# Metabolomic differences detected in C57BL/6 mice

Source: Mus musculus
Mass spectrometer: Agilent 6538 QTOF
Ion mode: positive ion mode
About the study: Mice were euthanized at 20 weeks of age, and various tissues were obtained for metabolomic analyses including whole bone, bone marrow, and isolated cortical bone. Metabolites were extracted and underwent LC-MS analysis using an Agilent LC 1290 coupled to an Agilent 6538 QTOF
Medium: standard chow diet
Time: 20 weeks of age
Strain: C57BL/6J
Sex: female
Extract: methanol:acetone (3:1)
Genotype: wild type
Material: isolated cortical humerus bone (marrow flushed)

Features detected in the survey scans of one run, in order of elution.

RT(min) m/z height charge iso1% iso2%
22.37 399.305 1.1e3 - - -
22.37 315.181 1.1e3 - - -
22.39 522.586 2.3e3 - - -
22.39 320.855 1.4e3 - - -
22.39 412.844 1.3e3 - - -
22.39 835.761 1.3e3 - - -
22.39 427.839 1.3e3 - - -
22.39 633.797 1.2e3 - - -
22.41 410.847 2.2e3 - - -
22.41 369.258 2.1e3 - - -
22.41 699.792 1.5e3 - - -
22.41 228.949 1.2e3 - - -
22.41 708.800 1.2e3 - - -
22.44 437.867 3.8e3 - - -
22.44 311.923 3.1e3 - - -
22.44 355.279 1.5e3 - - -
22.44 631.802 1.3e3 - - -
22.44 326.373 1.2e3 - - -
22.46 184.883 8.4e3 - - -
22.46 161.101 2.7e3 - - -
22.46 295.087 2.5e3 - - -
22.46 438.187 2.3e3 - - -
22.46 298.340 2.1e3 - - -
22.46 273.160 2.1e3 - - -
22.46 282.277 1.7e3 - - -
22.46 494.558 1.6e3 - - -
22.46 530.847 1.6e3 - - -
22.46 1049.749 1.3e3 - - -
22.46 191.024 1.2e3 - - -
22.48 505.852 2.0e3 - - -
22.48 354.886 1.9e3 - - -
22.48 208.886 1.8e3 - - -
22.48 551.346 1.2e3 - - -
22.50 198.125 5.6e3 - - -
22.50 462.862 1.8e3 - - -
22.50 304.292 1.4e3 - - -
22.50 260.942 1.3e3 - - -
22.50 288.150 1.3e3 - - -
22.50 495.827 1.2e3 - - -
22.50 214.248 1.2e3 - - -
22.53 550.620 4.9e3 - - -
22.53 573.840 2.4e3 - - -
22.53 368.423 2.4e3 - - -
22.53 668.853 1.9e3 - - -
22.53 706.580 1.4e3 - - -
22.53 668.610 1.4e3 - - -
22.53 185.887 1.2e3 - - -
22.55 410.854 2.2e3 - - -
22.55 111.088 2.1e3 - - -
22.55 453.157 2.0e3 - - -
22.55 128.952 1.6e3 - - -
22.57 206.890 2.8e3 - - -
22.57 641.825 2.7e3 - - -
22.57 803.823 1.5e3 - - -
22.57 656.792 1.2e3 - - -
22.59 231.053 2.0e3 - - -
22.59 333.144 1.5e3 - - -
22.59 190.039 1.2e3 - - -
22.59 847.785 1.1e3 - - -
22.62 379.913 2.9e3 - - -
22.62 625.854 2.6e3 - - -
22.62 438.194 2.0e3 - - -
22.62 682.803 1.8e3 - - -
22.62 413.261 1.7e3 - - -
22.62 341.260 1.5e3 - - -
22.62 804.829 1.5e3 - - -
22.62 600.860 1.5e3 - - -
22.62 767.773 1.5e3 - - -
22.64 709.819 2.9e3 - - -
22.64 478.838 2.1e3 - - -
22.66 213.144 2.6e3 - - -
22.66 777.799 2.6e3 - - -
22.66 557.874 2.6e3 - - -
22.66 163.125 2.3e3 - - -
22.66 551.624 2.2e3 - - -
22.66 871.802 1.6e3 - - -
22.66 615.828 1.4e3 - - -
22.66 776.790 1.3e3 - - -
22.69 515.882 3.0e3 - - -
22.69 215.124 2.6e3 - - -
22.69 291.116 1.7e3 - - -
22.69 240.230 1.4e3 - - -
22.69 447.290 1.4e3 - - -
22.69 250.174 1.3e3 - - -
22.69 198.993 1.2e3 - - -
22.71 404.905 5.5e3 - - -
22.71 259.108 3.1e3 - - -
22.71 368.417 2.7e3 - - -
22.71 614.810 2.0e3 - - -
22.71 886.759 1.9e3 1 71 -
22.71 421.896 1.9e3 - - -
22.71 718.845 1.7e3 - - -
22.71 204.058 1.4e3 - - -
22.71 1023.743 1.3e3 - - -
22.71 1007.774 1.2e3 - - -
22.73 913.777 2.4e3 - - -
22.73 410.847 2.3e3 - - -
22.73 898.782 1.6e3 - - -
22.73 228.954 1.5e3 - - -
22.73 711.813 1.4e3 - - -
